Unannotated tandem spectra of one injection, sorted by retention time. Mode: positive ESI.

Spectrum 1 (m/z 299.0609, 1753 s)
BEGIN PEAKS
169.1343, 75
185.1602, 64
187.0053, 98
189.1363, 79
199.0703, 413
211.1444, 64
231.2797, 79
233.2238, 77
239.1925, 543
240.2890, 69
241.1877, 140
253.2426, 150
254.2485, 174
257.2799, 182
263.2454, 165
280.2444, 178
281.1844, 1000
283.0090, 739
END PEAKS

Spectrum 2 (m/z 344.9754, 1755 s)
BEGIN PEAKS
106.1110, 97
123.1315, 96
197.1702, 90
203.0999, 85
241.1373, 95
279.2756, 90
282.2168, 89
284.2822, 112
285.1150, 87
287.2504, 171
299.2368, 413
300.2366, 443
303.0965, 394
317.3115, 121
326.2964, 265
327.2021, 1000
328.1632, 264
329.0799, 100
END PEAKS

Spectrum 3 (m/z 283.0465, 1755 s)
BEGIN PEAKS
266.0192, 36
267.0161, 54
267.9968, 7
268.9948, 6
283.0475, 1000
END PEAKS

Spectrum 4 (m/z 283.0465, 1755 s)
BEGIN PEAKS
97.0755, 32
113.0231, 29
177.1779, 37
185.0920, 60
187.8171, 61
199.2054, 28
219.2345, 32
223.2231, 51
227.1657, 46
237.2450, 58
241.2176, 52
247.2267, 187
248.1613, 87
255.1802, 40
264.3108, 72
265.1585, 1000
266.0518, 76
267.0251, 427
END PEAKS

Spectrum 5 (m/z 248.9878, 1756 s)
BEGIN PEAKS
123.0063, 68
133.0781, 146
145.1929, 92
149.1872, 172
161.1543, 104
172.9904, 328
175.2015, 159
176.1287, 248
177.0901, 60
189.1552, 172
190.0243, 137
203.7631, 138
205.0749, 618
207.1233, 192
208.0510, 391
231.2023, 1000
231.9759, 90
239.0524, 265
END PEAKS

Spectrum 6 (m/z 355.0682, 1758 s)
BEGIN PEAKS
103.0600, 309
104.0986, 23
175.0253, 233
175.9957, 29
266.9290, 1000
268.9659, 22
284.9850, 68
336.2712, 28
337.2793, 131
338.1734, 27
338.9876, 53
END PEAKS

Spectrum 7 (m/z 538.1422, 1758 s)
BEGIN PEAKS
149.0442, 871
151.0408, 193
167.0542, 195
281.0499, 670
282.0494, 337
283.0471, 826
299.0606, 1000
300.0608, 363
301.0577, 991
304.9023, 180
322.9131, 203
343.0110, 160
346.9732, 240
361.0242, 113
416.0346, 198
417.0330, 889
419.8513, 490
478.8635, 482
END PEAKS

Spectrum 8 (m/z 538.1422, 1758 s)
BEGIN PEAKS
281.0211, 118
282.0618, 36
283.0767, 92
298.9204, 39
477.5500, 29
478.8692, 35
480.3201, 20
493.3834, 21
504.3494, 24
505.0886, 324
519.7858, 67
521.0412, 1000
521.9357, 24
END PEAKS

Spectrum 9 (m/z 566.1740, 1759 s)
BEGIN PEAKS
184.1094, 97
223.0502, 223
281.0731, 279
297.0630, 149
298.9435, 262
326.2665, 65
372.0818, 88
468.4567, 80
478.0946, 71
503.4287, 156
506.0909, 164
508.3889, 104
521.0175, 1000
521.6902, 75
534.2515, 91
547.5936, 251
548.4250, 908
549.4988, 131
END PEAKS

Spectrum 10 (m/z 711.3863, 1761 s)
BEGIN PEAKS
433.3207, 29
495.3995, 27
497.5981, 26
507.4778, 27
523.5523, 27
526.5403, 32
544.0835, 30
547.3237, 27
563.3447, 27
588.4976, 35
613.5681, 277
649.4515, 30
651.4200, 44
653.3513, 1000
657.4945, 28
675.5874, 45
693.6997, 116
694.4299, 32
END PEAKS

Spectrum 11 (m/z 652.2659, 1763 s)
BEGIN PEAKS
184.0825, 276
467.4427, 353
478.8077, 204
496.5879, 116
505.3239, 155
511.5942, 145
521.0720, 237
557.0228, 117
589.6340, 177
592.5051, 178
594.0346, 126
596.5243, 107
597.4564, 486
607.6318, 129
617.7249, 152
633.4752, 199
634.5245, 1000
635.5336, 633
END PEAKS

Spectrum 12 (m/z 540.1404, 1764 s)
BEGIN PEAKS
283.0701, 41
285.0298, 41
301.0803, 58
340.3913, 63
365.6638, 24
432.8797, 23
441.4611, 24
450.4329, 50
458.3388, 33
459.3944, 60
469.2411, 29
477.4492, 130
494.2975, 37
495.3403, 135
507.1348, 178
521.4025, 70
522.5496, 373
523.1921, 1000
END PEAKS

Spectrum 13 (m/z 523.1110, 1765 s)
BEGIN PEAKS
223.0447, 155
224.0190, 67
225.0266, 135
281.0270, 368
282.0165, 230
283.0320, 612
284.0093, 139
285.0011, 111
297.1360, 85
298.2049, 42
299.0461, 204
299.9967, 77
301.0260, 164
459.3359, 60
504.3319, 130
505.2142, 423
506.2426, 95
507.1263, 1000
END PEAKS

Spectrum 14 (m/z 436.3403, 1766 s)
BEGIN PEAKS
98.9839, 225
100.1118, 1000
127.8488, 38
149.0227, 452
155.0082, 48
167.0340, 88
179.9125, 43
258.2780, 43
299.8093, 45
305.3799, 44
314.3668, 41
337.6981, 45
387.0201, 49
436.3390, 60
END PEAKS

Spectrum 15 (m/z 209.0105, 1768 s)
BEGIN PEAKS
133.0631, 21
135.9803, 39
149.1180, 110
152.8420, 35
163.1921, 83
163.9337, 24
167.0552, 114
173.1457, 41
177.0849, 49
181.1377, 43
191.1513, 695
191.7721, 45
192.9146, 1000
193.9656, 42
END PEAKS

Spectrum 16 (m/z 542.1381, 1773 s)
BEGIN PEAKS
209.0527, 47
299.0466, 47
310.0730, 49
409.2653, 54
410.4010, 74
457.3571, 39
461.2918, 67
477.5429, 42
478.5166, 57
479.3631, 191
486.3846, 101
495.3016, 218
497.4275, 167
507.3931, 553
510.2277, 43
524.4659, 578
525.2488, 1000
526.4301, 49
END PEAKS

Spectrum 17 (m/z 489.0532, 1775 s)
BEGIN PEAKS
147.0648, 23
149.0442, 414
167.0544, 95
400.9832, 1000
402.9610, 37
418.9938, 575
END PEAKS

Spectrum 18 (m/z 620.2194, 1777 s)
BEGIN PEAKS
279.1766, 305
448.7884, 151
515.3314, 260
532.4271, 179
539.2597, 145
555.4967, 169
557.4181, 203
559.3556, 278
560.2966, 864
574.4385, 359
575.4326, 330
576.5709, 192
583.6598, 166
584.5536, 464
585.5708, 192
601.5103, 562
602.4724, 878
603.3789, 1000
END PEAKS

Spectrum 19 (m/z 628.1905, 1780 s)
BEGIN PEAKS
223.0291, 157
341.3369, 165
342.1848, 189
355.2215, 279
371.1651, 785
445.2389, 207
489.0629, 1000
505.0527, 993
523.1177, 179
565.4048, 282
570.4444, 169
571.4185, 238
579.2984, 255
583.5143, 224
593.1805, 456
609.4791, 294
610.5916, 884
611.4864, 468
END PEAKS

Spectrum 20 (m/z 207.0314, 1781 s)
BEGIN PEAKS
109.0666, 96
111.0716, 45
137.1520, 246
137.9381, 41
151.1001, 220
164.1953, 21
165.2132, 25
175.0467, 25
188.1789, 80
189.1871, 1000
189.9695, 99
191.0297, 35
193.0389, 263
193.9091, 175
195.9947, 25
197.0470, 26
END PEAKS

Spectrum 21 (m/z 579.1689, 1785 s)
BEGIN PEAKS
265.3191, 148
327.1476, 129
357.2643, 167
401.0946, 122
417.2235, 145
449.3638, 180
474.9559, 259
489.0262, 281
505.4547, 150
519.3234, 277
520.8367, 324
521.5483, 284
533.8713, 313
535.0969, 127
543.4859, 159
560.5575, 278
561.4967, 937
563.0104, 1000
END PEAKS

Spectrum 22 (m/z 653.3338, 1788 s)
BEGIN PEAKS
117.0095, 817
147.0197, 199
189.0301, 268
241.0610, 248
245.0923, 466
246.0959, 245
323.1754, 193
324.1786, 187
353.1861, 494
354.1890, 645
383.1965, 231
384.2000, 366
391.1049, 498
392.1089, 455
402.2108, 185
418.1603, 213
447.1673, 722
448.1711, 1000
END PEAKS

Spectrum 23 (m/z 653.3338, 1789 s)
BEGIN PEAKS
353.1464, 61
354.1611, 60
369.2189, 25
370.2379, 23
383.2056, 25
384.1837, 37
391.0862, 227
392.0930, 179
401.1869, 21
402.3145, 32
417.1928, 27
418.1559, 28
447.1779, 732
448.1470, 1000
449.0483, 22
598.3071, 55
636.3372, 25
637.4041, 36
END PEAKS

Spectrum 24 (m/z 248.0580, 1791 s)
BEGIN PEAKS
184.8817, 25
189.0383, 48
189.9940, 35
204.2293, 57
205.0029, 93
206.9708, 1000
208.9912, 90
225.2046, 62
231.1424, 135
END PEAKS

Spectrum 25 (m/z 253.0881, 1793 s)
BEGIN PEAKS
110.9208, 29
123.0129, 73
135.0932, 35
141.1232, 35
169.0699, 106
177.1745, 65
181.2328, 48
193.0140, 191
193.9756, 53
195.0526, 688
196.1361, 64
197.1706, 124
207.2027, 76
211.0403, 1000
211.9494, 41
217.2223, 204
225.2751, 52
235.1966, 981
END PEAKS

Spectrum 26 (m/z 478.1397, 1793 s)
BEGIN PEAKS
100.1121, 456
101.0599, 397
135.0625, 475
200.7859, 342
236.7665, 316
237.0774, 608
419.8512, 1000
448.9228, 358
END PEAKS

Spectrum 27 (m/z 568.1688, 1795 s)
BEGIN PEAKS
224.0955, 41
225.1185, 57
279.2974, 40
299.0216, 47
301.1021, 57
371.2005, 157
435.1877, 50
463.3848, 151
470.8319, 76
481.5374, 88
503.1609, 50
505.2762, 163
510.3415, 47
519.1023, 1000
523.3394, 504
549.5641, 87
550.3680, 146
551.2537, 132
END PEAKS

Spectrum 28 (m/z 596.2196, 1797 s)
BEGIN PEAKS
281.1154, 59
355.0493, 71
371.1107, 385
503.1263, 90
519.1293, 1000
533.3008, 65
551.5035, 41
577.5344, 35
578.4432, 48
579.4948, 206
END PEAKS

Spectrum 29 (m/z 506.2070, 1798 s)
BEGIN PEAKS
225.0404, 77
253.0747, 107
282.0612, 78
283.0437, 313
283.9893, 129
285.0500, 89
371.1405, 180
372.0919, 517
419.2497, 139
420.3015, 91
447.3739, 139
461.3906, 93
462.4143, 144
465.2658, 120
488.4641, 140
489.3904, 376
490.1964, 75
491.1079, 1000
END PEAKS

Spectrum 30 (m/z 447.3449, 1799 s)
BEGIN PEAKS
99.1222, 166
141.0568, 698
148.9979, 72
289.0915, 1000
307.2711, 295
335.1024, 62
343.0268, 52
355.0349, 107
356.1187, 54
357.0658, 469
384.2676, 38
387.1910, 60
391.1048, 370
411.2882, 43
417.3006, 53
429.4466, 194
430.4185, 98
431.0851, 790
END PEAKS

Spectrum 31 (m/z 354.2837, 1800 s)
BEGIN PEAKS
103.0288, 1000
175.0576, 774
266.9646, 520
284.9223, 41
309.1716, 43
336.2697, 109
337.1897, 358
339.0670, 23
END PEAKS

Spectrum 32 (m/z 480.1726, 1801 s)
BEGIN PEAKS
213.0190, 104
237.0777, 355
238.1185, 203
239.0479, 439
286.3352, 589
350.3294, 195
371.1599, 124
373.0715, 758
406.3216, 172
417.3169, 242
420.1816, 146
435.1731, 950
444.2865, 127
445.3462, 95
450.9084, 112
461.3937, 196
462.3420, 1000
463.2412, 913
END PEAKS

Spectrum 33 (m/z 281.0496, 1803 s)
BEGIN PEAKS
121.0820, 43
137.0222, 67
167.1565, 86
168.9328, 42
179.1923, 72
195.1047, 96
196.9838, 89
205.1085, 63
208.1753, 94
209.1190, 50
211.1838, 68
221.0134, 71
223.1659, 106
235.2640, 81
245.1732, 199
262.2701, 47
263.2430, 1000
264.0559, 53
END PEAKS

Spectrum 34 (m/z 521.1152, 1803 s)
BEGIN PEAKS
207.0020, 78
222.9903, 407
280.9930, 1000
281.7043, 72
282.9427, 27
297.0284, 377
298.9485, 296
461.3485, 31
476.3606, 22
489.1291, 25
503.0245, 562
504.1832, 89
505.0980, 122
END PEAKS

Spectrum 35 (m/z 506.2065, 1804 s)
BEGIN PEAKS
155.1604, 97
281.1072, 177
282.0953, 256
283.0587, 198
283.9889, 357
297.1227, 126
343.0646, 50
371.1050, 1000
416.1447, 57
418.1147, 163
419.2323, 223
448.4122, 44
460.5589, 63
461.3795, 421
487.4602, 109
488.4512, 188
489.3415, 57
490.1854, 713
END PEAKS

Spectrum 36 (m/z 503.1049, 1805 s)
BEGIN PEAKS
147.0652, 72
149.0441, 1000
167.0545, 229
221.0831, 163
225.0409, 22
239.0935, 72
281.0498, 584
283.0286, 33
299.0604, 859
324.9836, 23
326.9639, 134
341.0166, 83
344.9746, 462
359.0270, 111
415.0345, 97
END PEAKS

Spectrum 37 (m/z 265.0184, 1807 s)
BEGIN PEAKS
109.1165, 54
137.1219, 98
149.0535, 55
151.0391, 54
163.1195, 38
177.1922, 67
181.1656, 69
187.1102, 49
188.9774, 69
205.2353, 125
206.1173, 38
207.1436, 138
209.1313, 85
221.1327, 46
223.2794, 98
229.2909, 157
247.1835, 1000
248.1153, 89
END PEAKS

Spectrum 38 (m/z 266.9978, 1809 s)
BEGIN PEAKS
95.0847, 14
98.9840, 30
116.9677, 16
123.0797, 18
163.8913, 9
169.0850, 25
173.8833, 8
216.9601, 9
239.2004, 15
249.1803, 21
249.7470, 10
250.9648, 19
266.9982, 1000
END PEAKS

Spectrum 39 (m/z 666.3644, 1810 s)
BEGIN PEAKS
215.1419, 30
223.0507, 46
271.2045, 71
279.1133, 92
335.1754, 99
433.1519, 64
453.1206, 84
509.1825, 414
565.2454, 129
621.3074, 1000
END PEAKS

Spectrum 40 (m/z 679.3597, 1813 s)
BEGIN PEAKS
184.0166, 408
466.2739, 120
494.1396, 159
549.4388, 135
550.6136, 144
595.9771, 120
603.5873, 126
605.4609, 447
606.3654, 1000
607.3459, 120
619.3628, 468
621.2999, 867
623.5270, 132
634.6861, 130
637.1058, 129
660.7021, 613
661.6544, 936
662.5058, 661
END PEAKS

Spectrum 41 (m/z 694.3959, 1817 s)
BEGIN PEAKS
431.4626, 44
437.4040, 66
509.5513, 162
551.6006, 177
577.5563, 57
593.4823, 47
603.6030, 41
621.3644, 1000
622.4966, 40
631.5917, 48
636.1804, 124
649.4284, 85
660.5720, 40
675.5493, 97
676.4407, 160
685.1320, 39
686.4293, 70
694.3888, 175
END PEAKS

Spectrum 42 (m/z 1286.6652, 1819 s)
BEGIN PEAKS
409.2371, 108
495.4171, 457
758.8169, 164
773.4500, 692
774.7808, 248
791.4244, 1000
792.4708, 354
795.4398, 87
825.9037, 62
907.3588, 168
930.7106, 98
1032.6047, 69
1081.7244, 142
1104.1638, 52
1174.0455, 68
1201.3535, 146
1204.8463, 198
1230.1716, 202
END PEAKS

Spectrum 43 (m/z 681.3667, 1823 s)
BEGIN PEAKS
263.2842, 45
433.2652, 38
496.2765, 48
500.5452, 48
501.4658, 64
518.6987, 37
537.4819, 97
553.1073, 49
617.5630, 70
618.6508, 52
621.2944, 208
622.4119, 1000
623.9525, 43
625.4590, 159
635.3868, 58
647.8980, 52
649.3818, 76
663.5610, 91
END PEAKS

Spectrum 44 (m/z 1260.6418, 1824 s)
BEGIN PEAKS
640.2232, 257
856.3076, 50
866.3325, 59
950.4397, 1000
951.4154, 226
969.9978, 134
1122.1080, 215
1142.6974, 62
END PEAKS

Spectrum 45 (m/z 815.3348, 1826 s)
BEGIN PEAKS
116.9675, 754
134.9780, 25
184.0721, 126
195.0348, 1000
685.2339, 30
END PEAKS

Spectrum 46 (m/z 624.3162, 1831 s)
BEGIN PEAKS
147.1162, 84
148.1195, 68
190.1663, 22
244.9965, 68
245.9999, 35
247.0009, 39
296.1117, 29
322.0306, 31
323.0325, 23
377.0898, 30
378.0936, 59
379.0948, 63
433.1522, 97
434.1558, 335
435.1582, 468
436.1609, 168
567.2520, 22
624.3171, 1000
END PEAKS

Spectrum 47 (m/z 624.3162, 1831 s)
BEGIN PEAKS
296.1436, 46
352.1694, 48
353.2115, 54
377.1219, 53
378.1176, 114
379.0888, 105
433.2010, 265
434.2137, 854
435.1817, 1000
436.1588, 172
454.1452, 52
455.1310, 79
510.2435, 71
511.2295, 169
512.2098, 50
566.2951, 50
567.3159, 230
568.3027, 65
END PEAKS

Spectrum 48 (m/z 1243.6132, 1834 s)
BEGIN PEAKS
455.1509, 20
509.3380, 123
621.3291, 656
622.3667, 1000
623.4087, 804
883.7181, 57
960.9005, 49
1165.6384, 44
1187.8239, 79
1201.5835, 35
1207.5405, 72
1224.8386, 40
1225.9070, 54
END PEAKS

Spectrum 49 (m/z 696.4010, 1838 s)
BEGIN PEAKS
511.3871, 302
598.5369, 303
609.2875, 70
615.6352, 80
621.3402, 1000
622.3067, 102
623.3505, 365
633.5018, 205
636.3230, 104
637.1960, 110
638.4080, 73
651.3236, 155
652.5186, 67
653.6195, 97
654.4960, 154
660.0452, 91
678.5936, 320
679.5854, 92
END PEAKS

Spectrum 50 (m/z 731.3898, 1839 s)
BEGIN PEAKS
184.0871, 218
435.3814, 81
473.3830, 80
501.4858, 76
546.5608, 134
590.5231, 83
615.5009, 145
632.9661, 147
633.6627, 1000
643.5170, 124
646.3082, 293
648.6093, 102
668.6736, 104
671.5448, 115
685.9403, 132
686.6188, 230
713.6121, 552
714.6122, 114
END PEAKS

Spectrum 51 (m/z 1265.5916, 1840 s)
BEGIN PEAKS
643.3524, 627
644.3456, 1000
645.3206, 611
END PEAKS

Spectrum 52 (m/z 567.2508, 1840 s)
BEGIN PEAKS
215.1420, 142
216.1454, 148
223.0508, 195
224.0538, 131
271.2046, 129
272.2078, 159
273.2101, 139
279.1133, 189
280.1170, 177
281.1185, 168
335.1733, 76
336.1784, 122
337.1833, 121
454.1201, 168
455.1257, 326
510.1844, 259
511.1896, 1000
567.2515, 911
END PEAKS

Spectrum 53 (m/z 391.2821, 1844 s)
BEGIN PEAKS
71.0873, 102
113.0709, 315
148.9516, 1000
166.9868, 239
233.1180, 26
261.0698, 227
279.1303, 949
373.3281, 64
END PEAKS

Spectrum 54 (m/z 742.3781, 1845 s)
BEGIN PEAKS
124.9988, 33
139.0275, 30
184.0724, 193
242.2517, 31
262.9871, 33
307.0021, 32
369.1806, 106
386.4586, 31
488.8896, 38
543.1887, 261
563.5499, 35
594.0787, 34
599.2501, 744
644.5251, 52
655.3132, 1000
660.2820, 68
684.2317, 140
711.4752, 31
END PEAKS

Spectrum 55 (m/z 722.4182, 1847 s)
BEGIN PEAKS
183.9691, 28
497.4659, 25
537.4114, 59
567.3749, 40
579.6033, 96
606.5106, 34
607.6749, 57
621.3240, 156
622.3990, 392
623.3467, 1000
624.1820, 71
635.4388, 38
659.4968, 43
660.3778, 33
662.3290, 30
677.5096, 31
704.4822, 193
705.4662, 240
END PEAKS

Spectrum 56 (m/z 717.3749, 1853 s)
BEGIN PEAKS
421.3170, 35
523.2847, 35
527.7765, 36
563.9442, 39
575.5397, 40
579.5078, 38
582.1627, 55
591.3519, 37
614.3229, 46
619.5737, 1000
630.4000, 79
654.1053, 212
657.6090, 124
658.6704, 41
659.3484, 108
672.2784, 34
699.6904, 286
700.5920, 90
END PEAKS

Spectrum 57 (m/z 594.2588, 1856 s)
BEGIN PEAKS
357.0377, 123
429.1111, 1000
447.2286, 22
487.2600, 35
489.0452, 865
489.7531, 44
534.1981, 26
549.6347, 28
576.5315, 31
END PEAKS

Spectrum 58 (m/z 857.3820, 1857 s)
BEGIN PEAKS
184.0317, 101
503.1132, 116
671.7417, 94
672.6639, 148
709.5573, 91
727.4528, 114
769.5684, 319
770.5979, 416
797.6484, 135
798.6833, 95
799.7074, 87
801.4294, 1000
807.5547, 138
821.6438, 164
835.4498, 95
838.7297, 104
839.6504, 552
840.5820, 155
END PEAKS

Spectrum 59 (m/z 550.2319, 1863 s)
BEGIN PEAKS
355.0921, 375
375.1018, 28
415.2230, 43
429.0742, 125
443.2122, 48
445.0733, 1000
462.0642, 65
463.0493, 29
487.2800, 41
490.5242, 41
505.5240, 32
513.5753, 27
531.6519, 88
532.5031, 115
533.2841, 145
END PEAKS

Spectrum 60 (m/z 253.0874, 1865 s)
BEGIN PEAKS
111.1225, 50
121.1173, 49
151.1426, 57
161.1554, 50
165.1887, 39
169.0246, 54
175.1453, 37
177.1497, 55
179.1766, 69
193.0962, 166
195.0164, 689
195.7920, 43
197.1947, 142
207.2057, 73
211.0066, 977
217.2124, 205
235.1650, 1000
236.0010, 49
END PEAKS

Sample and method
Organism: Mus musculus
Mass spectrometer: LTQ Orbitrap Velos Pro
Material: lung
Time: 2 days
Method: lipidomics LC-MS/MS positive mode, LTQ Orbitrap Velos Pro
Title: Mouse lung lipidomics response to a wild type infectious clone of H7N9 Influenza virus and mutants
